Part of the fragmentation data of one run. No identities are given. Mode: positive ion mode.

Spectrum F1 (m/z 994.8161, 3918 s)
mass	INTENSITY
258.2048	2.97
308.2238	12.45
336.2993	9.34
356.1292	6.86
378.3091	6.70
392.2913	4.21
406.2549	50.20
407.3639	10.08
408.3240	7.75
434.3078	100.00
448.4050	6.39
496.6615	47.80
499.7062	34.45
603.8075	3.27
625.9832	3.85
656.7014	4.94
937.2313	3.03
977.1334	14.95

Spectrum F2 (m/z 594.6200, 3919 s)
mass	INTENSITY
239.2400	8.33
267.3114	19.47
270.3051	5.90
295.3228	24.98
298.3640	6.23
300.3381	3.40
309.3561	13.33
323.3642	14.92
326.3509	8.36
327.3833	4.96
328.3814	10.22
356.4265	2.07
474.5614	4.00
534.6570	2.10
548.7767	2.91
559.7009	5.55
576.7168	100.00
577.7038	32.91

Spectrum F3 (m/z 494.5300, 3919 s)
mass	INTENSITY
272.2944	61.62
284.2369	100.00

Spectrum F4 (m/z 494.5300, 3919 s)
mass	INTENSITY
172.2077	4.14
244.2575	6.77
270.3319	3.37
284.3079	13.71
383.2044	10.43
396.4828	3.47
434.5167	3.92
439.2988	100.00
440.3583	4.14
450.6564	12.59
476.4668	51.36
477.6593	19.66

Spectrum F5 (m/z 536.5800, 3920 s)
mass	INTENSITY
281.0824	15.75
284.3362	9.29
503.2065	27.47
519.1439	100.00

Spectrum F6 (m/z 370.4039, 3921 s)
mass	INTENSITY
282.1948	4.36
300.3241	100.00

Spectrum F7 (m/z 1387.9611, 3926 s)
mass	INTENSITY
430.2856	38.26
534.5355	24.51
603.5518	31.89
644.7286	45.96
742.5838	32.02
774.7699	30.16
785.8525	26.18
798.4490	23.91
812.4194	33.73
826.9486	47.80
840.1599	50.59
866.3416	26.31
932.0752	27.47
958.5317	25.03
987.9484	28.40
1300.2139	27.65
1369.2689	29.15
1370.3352	100.00

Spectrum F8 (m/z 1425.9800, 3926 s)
mass	INTENSITY
549.5333	9.77
575.8418	16.26
576.6218	14.73
577.6195	9.40
822.6116	14.48
823.6975	27.22
824.6547	13.55
837.6526	15.86
848.8621	16.35
849.6410	35.62
850.6018	70.75
851.5878	100.00
852.6414	30.81
865.5150	47.34
877.6061	17.19
878.7684	9.45
879.7140	39.36
1408.2639	16.60

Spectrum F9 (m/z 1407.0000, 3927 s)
mass	INTENSITY
575.6309	42.35
716.9750	37.06
746.7633	51.58
794.5867	38.44
796.9341	43.22
802.8879	42.85
804.8555	74.82
818.6038	53.60
831.8434	56.32
834.7682	43.18
845.6165	52.11
871.6741	81.75
1055.2296	37.74
1248.3523	43.29
1319.4138	37.37
1347.3530	44.58
1363.5055	40.44
1389.4008	100.00

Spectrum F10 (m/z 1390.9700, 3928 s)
mass	INTENSITY
539.7198	19.09
603.7469	41.55
626.5430	48.10
636.5974	47.04
675.4138	93.40
788.6367	91.13
804.4164	100.00
870.9606	22.69
925.7578	39.08
982.8514	41.62
1057.0360	48.10
1063.2384	61.49
1072.8521	33.02
1076.0504	23.88
1093.7303	30.48
1150.0432	24.58
1372.2616	22.73
1373.5779	73.20

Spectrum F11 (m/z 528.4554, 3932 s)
mass	INTENSITY
527.6107	23.56
528.5699	100.00

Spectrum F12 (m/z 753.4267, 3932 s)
mass	INTENSITY
340.0701	21.85
362.3825	2.13
363.4431	2.66
379.4401	100.00
390.3240	14.50
391.3754	11.50
694.8126	2.57
696.7679	4.26
697.6873	6.13
709.7102	6.22
710.7643	3.19
734.9662	12.17
736.3829	54.83

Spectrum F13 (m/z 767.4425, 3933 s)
mass	INTENSITY
339.9652	16.87
375.4055	37.30
393.3827	100.00
625.6451	6.43
626.6785	8.37
636.8127	3.59
642.9054	4.24
643.7734	3.19
650.8273	3.75
669.7278	3.59
707.7476	9.78
708.6174	4.72
711.8094	11.79
723.6865	15.75
724.6565	7.60
748.7896	8.93
749.8669	35.35
750.6748	28.49

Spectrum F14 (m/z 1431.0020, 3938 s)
mass	INTENSITY
521.9277	20.71
776.6387	21.26
799.2947	29.35
805.5820	26.12
826.6780	44.89
828.6564	36.34
844.7799	58.16
846.6531	25.80
858.6697	37.58
870.8164	36.91
871.5549	100.00
1096.1615	32.19
1107.8838	38.86
1300.4988	22.05
1357.2999	25.99
1375.0680	35.06
1386.9531	20.65
1412.9705	47.87

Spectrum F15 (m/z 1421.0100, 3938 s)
mass	INTENSITY
549.7615	46.88
573.6915	65.72
575.6693	38.31
821.8024	46.17
845.7295	100.00
846.6202	41.85
847.6825	76.17
848.7007	60.16
853.5812	55.62
855.6783	48.32
873.6985	50.93
886.9623	32.98
899.6140	36.25
1214.8993	38.65
1316.9591	38.72
1363.1782	42.63
1402.6072	38.13
1403.7185	46.97

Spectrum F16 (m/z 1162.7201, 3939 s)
mass	INTENSITY
525.3138	24.96
533.4614	17.35
534.4079	20.50
547.5980	21.30
551.2431	25.66
552.4549	40.72
560.6267	33.02
561.4977	32.03
563.6161	23.65
576.3794	22.23
577.4520	43.17
579.4924	16.98
586.5979	18.90
603.0208	37.46
603.6678	64.71
677.9482	25.24
1061.9180	19.21
1146.1469	100.00

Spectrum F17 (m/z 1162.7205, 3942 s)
mass	INTENSITY
264.3138	26.04
522.4866	32.03
532.4811	28.29
534.5737	25.12
536.6086	25.99
546.6002	26.98
549.5884	28.66
558.5320	44.11
559.4020	33.92
560.5374	34.19
570.4958	25.05
576.6111	34.77
602.5869	25.24
676.9590	37.89
896.9613	24.54
1105.1372	26.39
1131.2424	24.26
1145.0276	100.00

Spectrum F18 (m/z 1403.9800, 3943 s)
mass	INTENSITY
481.4332	33.42
773.7589	54.67
789.8496	37.50
801.8170	100.00
817.7629	71.38
827.9374	60.47
831.6388	49.13
857.7853	53.59
869.5343	74.35
907.6731	58.70
1008.7030	34.08
1136.9911	38.26
1160.3679	35.29
1348.1387	36.03
1360.1117	47.25
1368.1061	56.49
1385.9323	56.74
1386.7565	78.41

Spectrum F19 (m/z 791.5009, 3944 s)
mass	INTENSITY
184.1402	4.34
185.1004	3.05
322.0410	19.31
323.1557	6.72
436.5343	100.00
536.8088	2.25
605.8131	14.00
606.7001	14.70
607.7733	87.45
612.9556	2.99
651.7999	9.97
668.8959	8.45
694.8282	2.61
732.7267	3.20
733.8101	5.17
749.7751	9.85
774.7539	28.86
775.6708	31.37

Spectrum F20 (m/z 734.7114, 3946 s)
mass	INTENSITY
184.0093	100.00
184.8951	8.67
437.4539	8.31
463.4521	8.52
491.4430	2.71
496.4403	3.61
519.4849	4.12
549.6736	2.48
573.6686	9.77
593.7364	4.01
658.6926	18.79
676.6426	29.27
677.6237	2.98
698.8682	2.42
699.8484	3.16
715.9167	6.77
716.8198	18.02
717.8177	14.69

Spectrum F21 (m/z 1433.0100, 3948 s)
mass	INTENSITY
814.0751	16.91
828.8053	22.61
839.7581	35.30
854.8838	17.57
857.6196	22.41
858.6393	25.32
872.9974	42.53
1023.0433	34.25
1032.0000	16.92
1122.1429	30.18
1153.7583	24.60
1202.2367	17.46
1276.1630	25.85
1333.3722	17.76
1346.3322	17.44
1358.8381	17.98
1373.2542	33.72
1415.2719	100.00

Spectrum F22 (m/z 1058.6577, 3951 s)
mass	INTENSITY
325.2214	4.50
339.2672	4.09
350.3163	11.40
351.3679	4.08
420.3172	5.33
429.3242	5.20
446.3983	3.85
448.2933	100.00
468.2645	5.56
469.2985	6.63
471.4014	4.82
497.3772	4.39
561.5214	7.24
587.5186	6.30
665.5878	7.81
807.5444	11.27
885.6509	10.36
1041.0903	5.91

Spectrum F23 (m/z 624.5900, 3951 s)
mass	INTENSITY
300.3418	20.01
368.4109	5.90
370.3954	3.15
588.7866	3.71
605.7430	17.10
606.7371	100.00
607.7822	8.29

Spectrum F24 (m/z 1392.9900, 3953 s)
mass	INTENSITY
510.3690	9.81
588.5936	9.19
605.7496	12.23
638.6702	5.25
643.0917	9.52
656.3188	5.42
679.9417	6.23
697.1777	2.46
765.6608	14.25
789.5590	9.64
815.5886	4.34
818.4313	8.62
831.8679	9.85
832.6414	33.64
954.4188	5.70
983.8810	5.45
1375.2234	100.00
1376.6277	4.41

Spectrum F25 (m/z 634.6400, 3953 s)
mass	INTENSITY
95.0857	6.07
97.1012	3.71
109.1012	4.38
252.2684	10.71
253.2719	13.54
254.2756	3.21
264.2687	74.22
265.2721	100.00
266.2752	33.98
268.2999	25.95
282.2794	16.80
283.2826	21.52
284.2855	8.31
286.3107	2.96
293.3029	2.94
369.3909	2.81
616.6370	14.88
634.6369	6.71

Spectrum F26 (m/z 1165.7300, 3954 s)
mass	INTENSITY
522.3100	39.06
525.3902	19.92
536.4425	28.05
551.4490	47.68
552.6383	30.66
561.4442	43.31
562.5717	34.59
563.4442	53.12
566.4700	18.69
576.2060	27.71
578.8269	30.08
579.4771	30.81
581.3174	24.37
603.9086	29.98
605.6490	39.26
607.6351	38.70
1091.1174	22.33
1148.2003	100.00

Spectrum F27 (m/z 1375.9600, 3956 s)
mass	INTENSITY
535.5117	24.41
591.8983	24.83
605.1432	59.33
605.8530	30.47
671.6025	20.35
745.7148	35.35
746.7527	24.40
773.6582	63.72
785.9279	31.37
786.8497	26.17
788.5841	28.74
791.5553	31.10
1011.7747	21.31
1178.9662	21.81
1235.1300	42.68
1258.2263	31.13
1278.2990	32.28
1358.2538	100.00

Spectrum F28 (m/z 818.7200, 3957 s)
mass	INTENSITY
184.0435	100.00
184.9936	18.42
186.0594	3.35
633.6860	31.23
677.7909	7.15
800.8684	26.10

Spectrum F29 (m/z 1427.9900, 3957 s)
mass	INTENSITY
549.6641	12.67
575.5222	14.01
576.6685	40.87
577.6455	41.87
578.4825	17.10
579.6661	10.29
823.8246	7.98
824.7057	16.14
825.6774	7.02
834.6812	4.29
849.5577	8.51
850.5504	35.74
851.6257	100.00
852.5962	61.72
853.6763	49.90
880.6063	9.66
1194.2472	4.04
1410.4061	3.61

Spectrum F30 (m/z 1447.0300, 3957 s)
mass	INTENSITY
520.3721	9.39
575.6523	43.87
576.6754	37.87
826.6333	22.09
843.4159	16.42
847.6002	13.13
853.5647	45.14
854.7089	68.99
871.7749	100.00
872.6653	73.78
873.7502	8.27
900.6846	21.72
901.6010	18.14
994.2371	7.93
1261.5321	9.12
1355.3478	19.89
1429.3450	33.37
1430.5841	8.59

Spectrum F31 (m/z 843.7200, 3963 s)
mass	INTENSITY
184.0977	100.00
185.0151	12.38
186.1488	2.50
587.6064	2.83
589.7275	3.19
615.7072	2.19
657.8373	3.53
658.7180	32.40
681.9673	2.78
702.7230	22.47
825.9020	30.96

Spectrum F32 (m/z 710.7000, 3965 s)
mass	INTENSITY
292.2330	3.38
316.3578	4.96
549.6644	3.29
612.6547	3.39
634.8559	5.33
647.8451	4.20
650.6052	2.87
652.8451	21.69
653.7711	8.86
654.6357	30.22
655.7531	4.26
664.7670	3.07
665.7203	5.71
674.9752	8.64
675.8145	7.20
691.9241	26.46
692.8232	100.00
693.6978	15.36

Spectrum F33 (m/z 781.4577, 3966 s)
mass	INTENSITY
340.0128	15.26
389.4476	36.67
390.4073	3.95
407.4396	100.00
762.9460	4.47
764.3243	32.35

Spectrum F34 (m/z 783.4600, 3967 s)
mass	INTENSITY
184.0716	8.94
340.1387	20.03
341.0634	8.34
342.1399	11.94
390.4503	30.49
391.4383	48.66
392.3799	55.13
393.4044	17.07
407.4255	100.00
408.4860	60.16
409.4794	73.83
599.7620	8.99
600.5963	6.87
723.6661	77.93
724.6339	46.88
765.0977	29.35
765.9094	62.60
766.5814	46.92

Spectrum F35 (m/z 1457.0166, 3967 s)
mass	INTENSITY
520.5864	42.21
827.0220	38.67
866.6506	46.88
867.7153	33.47
868.9011	72.56
870.0280	100.00
870.7932	34.33
878.5850	37.84
881.6964	35.62
882.5454	51.56
1152.7799	50.00
1174.2256	36.04
1199.7590	38.21
1219.3931	44.75
1304.0786	35.72
1397.3296	75.00
1439.2559	89.60
1440.4076	42.14

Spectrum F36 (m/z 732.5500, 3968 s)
mass	INTENSITY
184.0860	100.00
364.4172	4.51
365.3801	3.08
392.4664	7.37
393.3330	10.28
394.3734	3.32
463.3814	3.37
496.6594	3.92
591.7534	12.37
713.8038	12.35
714.8657	22.67
715.7186	81.59

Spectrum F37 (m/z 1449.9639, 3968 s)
mass	INTENSITY
573.5959	5.86
575.6292	30.96
576.6093	17.64
601.6321	36.43
602.6359	21.31
603.7065	8.17
821.5677	6.94
847.5706	18.31
848.7013	11.69
849.6047	88.33
850.5903	52.49
857.6002	5.77
875.6327	100.00
876.6193	65.82
877.5958	20.97
878.6383	12.52
903.6819	6.55
904.7257	5.30

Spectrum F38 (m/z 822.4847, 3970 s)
mass	INTENSITY
184.1201	27.31
523.5865	7.84
548.6398	19.40
549.6766	12.73
551.6965	18.64
605.7026	13.34
642.8152	28.95
660.7100	10.46
681.7605	19.37
698.7268	10.19
732.9940	8.42
749.0632	10.74
763.7040	100.00
765.6797	9.04
779.1130	8.30
804.0239	16.70
804.7979	50.07
805.6827	24.42

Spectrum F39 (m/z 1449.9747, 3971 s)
mass	INTENSITY
547.6333	3.62
573.5555	7.60
575.6174	34.67
601.6088	33.67
603.6344	8.20
629.6787	2.44
821.4974	7.24
831.5896	3.70
847.5762	17.96
848.9585	5.67
849.6089	83.84
857.6788	4.39
875.6041	100.00
876.6348	2.07
877.6229	20.29
903.6669	6.18

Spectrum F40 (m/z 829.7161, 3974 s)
mass	INTENSITY
184.0548	100.00
184.9406	4.88
499.5641	4.98
517.5090	2.02
573.5917	18.01
601.6800	4.87
687.9695	3.33
688.7726	39.89
770.8405	3.03
811.2037	2.83
811.8895	48.22

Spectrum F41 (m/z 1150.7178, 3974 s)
mass	INTENSITY
289.1960	10.38
326.2968	10.68
429.3581	20.31
430.4956	11.80
483.4951	10.88
496.5587	10.93
497.3665	13.37
549.5325	100.00
562.5197	15.36
563.5859	26.83
565.5228	47.88
587.6750	10.87
665.7350	24.58
821.6227	10.64
900.6991	41.38
978.7623	19.38
1133.4128	15.41
1134.2394	33.86

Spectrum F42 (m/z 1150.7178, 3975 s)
mass	INTENSITY
325.2737	38.40
429.3777	57.61
457.3539	34.21
522.4461	38.83
524.3923	38.80
533.3964	49.67
538.4722	35.17
547.4340	37.87
548.3859	49.10
552.3463	31.43
561.3534	44.02
665.5506	41.26
691.4804	32.60
769.7731	45.84
899.7041	64.00
977.7190	100.00
1132.3823	51.76
1133.2476	44.95

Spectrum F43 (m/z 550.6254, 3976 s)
mass	INTENSITY
95.0856	1.09
256.2629	0.95
284.2947	38.18
300.3258	1.97
312.3259	0.97
550.6331	100.00

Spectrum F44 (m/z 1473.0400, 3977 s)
mass	INTENSITY
575.5857	19.97
576.6064	34.50
601.6788	52.34
604.7683	19.59
853.6399	31.86
854.7625	24.44
868.9917	21.89
869.6315	42.82
871.7386	69.09
872.5845	60.89
879.6055	48.83
880.6154	18.55
897.7986	82.03
898.7328	100.00
900.7045	25.02
1191.1991	15.53
1455.4249	50.63
1456.2489	15.97

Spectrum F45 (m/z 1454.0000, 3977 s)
mass	INTENSITY
575.6080	30.47
576.6044	23.69
577.8041	44.95
578.6162	20.51
602.6467	25.83
603.6399	55.52
604.6335	30.64
849.7404	48.49
850.6329	52.73
851.6422	100.00
852.7048	83.40
853.6945	37.21
865.6019	25.17
876.8000	36.38
877.6926	80.32
878.6470	66.31
879.7103	92.14
1436.0831	38.45

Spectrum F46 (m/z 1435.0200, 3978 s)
mass	INTENSITY
575.6954	100.00
576.6168	19.92
729.2053	21.04
830.7140	23.39
831.8734	20.10
842.5912	46.83
843.7861	26.46
844.5790	22.84
848.8105	46.22
860.5757	37.13
888.8644	27.56
1008.5110	23.30
1012.9844	24.01
1029.9749	26.12
1137.8970	55.08
1206.5032	37.33
1276.3188	20.84
1417.3663	81.69

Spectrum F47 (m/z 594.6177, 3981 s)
mass	INTENSITY
239.2718	36.67
267.3159	87.10
268.2483	3.18
272.3424	5.04
295.3387	100.00
296.3264	4.53
300.3757	12.30
323.3979	62.48
324.3493	4.94
327.4065	3.26
328.3965	19.87
565.7724	2.74
566.6852	2.60
576.7194	93.15
577.6584	9.17

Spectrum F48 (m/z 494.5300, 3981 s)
mass	INTENSITY
123.0735	2.92
226.2144	2.90
282.3120	2.94
300.3074	12.76
315.2500	2.67
325.2644	2.66
350.3828	3.31
383.2411	2.89
396.4790	5.91
424.4230	3.10
434.4963	8.14
436.3084	14.87
439.2382	100.00
449.5225	5.97
459.3273	5.55
466.4195	2.89
476.5174	60.21
477.3925	14.34

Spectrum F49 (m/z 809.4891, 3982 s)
mass	INTENSITY
184.1223	8.76
419.4122	8.17
447.5089	4.09
612.2324	4.00
626.6215	17.99
629.8494	5.08
646.7455	5.14
668.9740	6.62
721.7400	5.09
749.9581	13.11
750.7061	100.00
752.9167	3.90
753.8378	9.51
765.6819	6.93
766.7498	13.89
790.8729	15.22
791.8126	46.22
792.7111	7.10

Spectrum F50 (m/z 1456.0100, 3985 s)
mass	INTENSITY
576.2979	28.83
608.3370	44.28
785.7964	35.08
849.5824	63.07
852.6722	48.98
865.6859	48.90
866.6261	91.89
867.5642	100.00
869.2382	46.21
880.6167	36.17
881.6472	55.98
894.3755	33.28
932.7076	48.56
1380.3823	34.11
1382.5673	41.25
1395.6865	41.06
1437.2950	54.73
1438.4050	75.34

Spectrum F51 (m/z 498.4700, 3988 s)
mass	INTENSITY
240.2685	3.78
241.2719	3.46
268.2997	5.10
269.3029	5.80
270.3066	0.52
272.2940	0.69
273.2980	0.80
296.3309	2.35
297.3343	4.28
301.3294	0.54
479.5377	4.75
480.5409	0.69
498.4663	100.00

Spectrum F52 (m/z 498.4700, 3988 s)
mass	INTENSITY
408.7164	35.94
480.6923	100.00

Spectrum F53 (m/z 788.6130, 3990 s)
mass	INTENSITY
184.0961	100.00
185.0566	5.34
603.6556	16.41
647.7615	10.96
769.8912	2.52
770.8600	4.77

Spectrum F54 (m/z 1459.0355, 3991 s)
mass	INTENSITY
575.6699	32.62
585.6248	36.96
602.6727	29.17
812.5562	35.99
870.0522	36.52
871.6361	36.50
880.6486	29.74
885.3962	100.00
912.8783	25.32
978.2474	31.74
1123.7256	26.42
1141.1862	25.66
1146.9760	46.48
1327.5068	25.61
1399.3389	25.59
1401.5856	31.40
1413.3387	30.47
1441.1678	81.93

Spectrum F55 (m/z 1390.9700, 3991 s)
mass	INTENSITY
603.6660	31.02
606.8589	29.74
642.9867	48.64
644.7634	54.15
747.7183	30.21
779.9539	51.58
786.8160	72.17
787.8055	42.14
788.9054	46.73
803.9534	41.89
1105.0931	35.57
1122.9730	43.50
1137.1227	31.52
1260.5696	38.14
1319.6370	38.69
1360.8784	38.95
1372.2262	77.61
1373.3883	100.00

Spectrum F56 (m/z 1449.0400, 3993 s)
mass	INTENSITY
573.8146	26.68
575.6178	34.35
599.6966	31.01
602.6843	44.85
832.7450	23.93
848.7085	46.85
849.7350	100.00
850.8397	46.80
854.5813	19.37
861.0980	16.65
873.6090	45.24
874.8608	39.92
875.6713	65.67
876.5792	24.01
877.6724	35.18
1168.1439	21.58
1391.2579	35.18
1431.5156	41.85

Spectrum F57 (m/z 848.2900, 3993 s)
mass	INTENSITY
149.0448	60.69
167.0551	27.39
184.0728	36.77
221.0840	100.00
222.0841	24.29
223.0801	16.76
225.0428	87.11
226.0426	19.34
227.0380	23.18
239.0946	67.92
240.0954	18.54
241.0913	13.84
281.0515	28.15
283.0487	12.42
295.1039	21.51
297.0978	11.90
299.0616	39.04
300.0626	14.33

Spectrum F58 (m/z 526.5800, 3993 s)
mass	INTENSITY
268.3002	1.11
269.3035	1.57
296.3310	0.92
297.3348	1.75
298.3384	0.54
507.5691	2.11
508.5721	1.19
526.5836	100.00

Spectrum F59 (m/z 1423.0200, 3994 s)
mass	INTENSITY
573.7483	16.10
574.7394	12.15
575.7406	33.89
576.7836	24.71
601.6589	9.88
820.7278	16.86
821.6919	25.66
822.6647	32.81
830.6284	9.34
832.6594	19.36
847.7544	60.16
848.8655	100.00
849.8282	62.84
850.7305	38.31
874.6064	12.40
875.6132	34.03
876.6453	22.49
1405.0339	23.74

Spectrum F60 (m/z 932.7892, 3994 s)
mass	INTENSITY
575.6844	8.48
577.6473	20.89
599.6322	8.44
601.6966	11.24
603.6584	38.94
615.6893	45.36
617.6753	8.26
631.6537	10.24
633.6999	11.34
741.7794	10.30
755.8624	9.23
815.8944	8.30
879.8768	37.82
881.9691	80.71
897.9452	100.00
914.1683	9.50
915.0051	39.09
915.9725	21.86

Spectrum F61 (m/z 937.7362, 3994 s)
mass	INTENSITY
355.2175	9.30
520.6802	15.76
521.7015	32.86
539.7722	9.70
547.7471	10.06
603.7394	9.89
614.6530	5.42
655.7579	17.15
797.8951	26.88
829.9757	6.82
835.8433	11.31
861.7935	100.00
877.6865	7.77
879.8551	6.54
902.9719	8.27
919.2131	26.04
920.1407	69.74
921.0356	11.14

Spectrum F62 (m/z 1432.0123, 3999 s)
mass	INTENSITY
547.5402	34.08
802.6284	25.20
829.1865	34.42
830.0099	40.36
845.8071	48.93
854.8534	26.81
870.9573	100.00
967.9821	26.71
1063.1838	42.19
1094.2039	35.11
1242.1501	29.57
1291.3800	27.93
1358.9138	26.68
1370.4911	31.15
1372.6520	59.08
1396.2090	38.79
1413.2953	30.76
1414.1115	27.54

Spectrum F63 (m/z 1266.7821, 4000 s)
mass	INTENSITY
606.8887	16.08
636.4580	24.55
639.5675	19.30
641.6763	17.76
657.5562	19.90
664.6302	58.45
665.6106	100.00
680.5851	20.15
681.5305	50.24
706.5845	21.08
707.6790	57.86
877.8306	17.54
1111.9132	23.49
1137.2632	16.69
1208.4067	30.44
1210.1788	18.47
1249.7528	66.99
1250.4171	82.52

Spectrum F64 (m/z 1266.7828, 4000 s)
mass	INTENSITY
606.7655	64.84
607.6952	60.42
608.8633	61.63
640.4272	43.20
660.5301	39.71
663.5317	78.30
664.5668	92.88
665.5295	53.33
666.5808	43.33
679.5686	96.60
682.5500	37.48
690.6451	45.23
904.5634	38.56
999.0286	49.58
1125.9912	39.44
1248.3647	53.86
1249.3364	100.00
1250.5533	60.49

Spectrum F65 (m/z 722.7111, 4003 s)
mass	INTENSITY
184.0076	2.90
367.3017	4.53
397.3643	2.36
423.4789	4.71
453.5506	3.45
605.7867	2.18
607.1088	2.02
635.6584	2.71
646.7942	7.03
662.6843	2.30
664.7135	20.97
686.8711	5.31
687.7722	2.82
690.8263	3.22
703.8281	8.90
704.8541	100.00
705.6736	27.66

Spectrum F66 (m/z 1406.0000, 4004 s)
mass	INTENSITY
624.5455	17.80
776.6241	25.90
786.4437	19.15
802.7576	19.98
803.8193	35.94
827.7585	21.04
882.9227	19.02
1053.9840	20.98
1065.9261	23.35
1079.8864	20.57
1100.2690	24.30
1116.9105	26.32
1166.2766	38.09
1317.6044	18.37
1348.4805	25.07
1369.9117	27.00
1388.4352	100.00
1389.9913	20.68

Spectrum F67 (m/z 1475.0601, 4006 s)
mass	INTENSITY
575.6835	36.08
576.5103	30.37
599.8518	20.70
603.6642	81.05
604.5714	26.61
849.6448	29.74
853.5454	51.07
854.5762	42.75
871.5515	62.45
872.7598	96.97
873.6655	58.06
881.4932	76.90
882.6785	66.11
899.6530	91.55
900.7090	100.00
901.4760	28.27
902.7715	28.64
1457.3234	37.60

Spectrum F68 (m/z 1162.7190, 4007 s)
mass	INTENSITY
325.2752	24.94
429.3746	42.46
526.6104	21.59
532.4423	20.57
533.4457	22.31
534.4270	30.83
552.5195	31.76
558.4257	28.25
560.4641	100.00
576.4732	44.75
578.5217	34.52
588.2852	33.08
637.8297	18.57
665.5514	26.61
911.7286	39.70
989.7909	34.67
1067.8690	20.40
1144.9456	54.54

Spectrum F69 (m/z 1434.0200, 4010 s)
mass	INTENSITY
744.0621	24.12
801.7543	30.22
831.8181	83.01
841.1454	33.42
849.6522	33.45
859.6417	63.38
887.9691	33.25
956.8340	34.13
970.8112	30.25
1064.9081	46.24
1102.5757	34.33
1136.8082	57.57
1169.1924	26.78
1193.1833	28.39
1206.0814	36.43
1288.4615	24.89
1415.1686	26.12
1416.4398	100.00

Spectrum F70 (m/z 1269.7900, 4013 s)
mass	INTENSITY
587.6007	28.53
630.6143	38.57
640.5114	53.76
665.5989	26.84
666.5493	63.45
667.5936	83.36
668.8592	26.33
683.4529	41.56
746.9014	68.50
810.0314	28.39
867.8186	31.81
906.9580	28.59
987.7925	25.42
1003.1052	52.10
1109.3894	30.51
1224.2784	32.11
1251.9995	100.00
1253.2031	43.38

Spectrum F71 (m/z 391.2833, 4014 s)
mass	INTENSITY
113.0592	31.52
148.9487	92.53
166.9718	18.91
261.1522	16.42
279.1149	100.00
293.3252	3.32
317.3087	2.28
373.4136	6.65
374.3403	2.27

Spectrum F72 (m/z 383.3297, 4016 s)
mass	INTENSITY
135.0982	2.62
137.1413	2.91
149.1940	4.00
157.1480	10.12
163.2096	9.95
171.2234	2.51
177.2061	2.43
199.2202	3.42
201.1996	2.78
215.2461	4.14
243.2922	4.60
253.2542	5.53
255.2897	5.50
303.1235	2.23
327.2608	10.88
347.3913	3.10
365.3657	100.00
366.3196	6.59

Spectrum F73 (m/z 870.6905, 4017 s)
mass	INTENSITY
184.0345	100.00
184.8979	3.70
576.6727	2.28
587.7101	2.71
588.6857	7.34
606.7264	4.34
616.6342	2.18
685.7231	44.70
729.9105	2.96
752.6047	2.24
812.7531	2.03
852.1575	6.96
852.9979	24.04
854.0134	2.21

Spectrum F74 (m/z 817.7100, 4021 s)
mass	INTENSITY
184.0913	100.00
185.1084	9.69
186.1653	2.06
631.7014	2.73
632.7542	39.79
676.8435	2.43
799.8655	25.37
800.8693	2.42

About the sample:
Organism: Homo sapiens
Acquired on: LTQ Orbitrap Velos
Time: 12 h
Method: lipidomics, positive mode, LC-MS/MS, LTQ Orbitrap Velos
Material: primary human airway epithelial cells
Extract: MPLEx chloroform/methanol, lipid phase
Treatment: icMERS-CoV infection
Data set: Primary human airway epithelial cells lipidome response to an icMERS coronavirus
